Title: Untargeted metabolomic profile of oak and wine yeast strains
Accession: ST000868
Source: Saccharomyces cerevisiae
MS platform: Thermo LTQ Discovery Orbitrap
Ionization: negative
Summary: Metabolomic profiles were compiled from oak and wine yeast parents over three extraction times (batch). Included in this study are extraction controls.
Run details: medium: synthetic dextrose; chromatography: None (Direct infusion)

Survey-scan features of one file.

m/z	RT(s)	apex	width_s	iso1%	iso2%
72.918	21	7.4e4	8	-	-
163.901	21	3.8e4	3	-	-
655.656	21	3.6e5	3	113	-
655.562	21	2.0e5	5	-	-
157.064	21	1.5e5	15	-	-
163.973	21	8.7e4	6	-	-
163.914	21	8.6e4	8	-	-
655.374	21	8.0e4	3	-	-
163.909	21	6.7e4	3	-	-
154.916	21	6.5e4	12	-	-
94.981	21	3.7e4	5	-	-
656.110	22	2.6e5	8	-	-
326.632	22	2.1e5	3	-	-
164.003	22	1.3e5	2	-	-
72.896	22	9.0e4	4	-	-
164.011	22	8.9e4	4	-	-
656.588	22	5.0e4	3	-	-
272.838	22	5.0e4	11	-	-
87.295	22	3.6e4	29	-	-
163.991	22	9.2e4	6	-	-
336.817	22	8.0e4	6	-	-
196.962	22	5.6e4	14	-	-
236.861	23	3.0e5	8	-	-
220.887	23	1.6e5	10	-	-
655.521	23	1.5e5	2	-	-
326.638	23	1.4e5	5	-	-
198.905	23	1.1e5	11	-	-
238.859	23	7.6e4	6	-	-
160.950	23	7.5e4	13	-	-
163.892	23	2.8e4	3	-	-
159.007	23	1.3e5	13	-	-
164.080	23	6.9e4	3	-	-
72.927	23	6.7e4	5	-	-
72.934	23	5.7e4	2	-	-
125.025	23	5.6e4	29	-	-
164.158	23	5.2e4	4	-	-
700.087	23	5.1e4	6	-	-
173.105	23	4.6e4	12	-	-
486.173	23	4.1e4	6	-	-
320.843	23	4.0e4	6	-	-
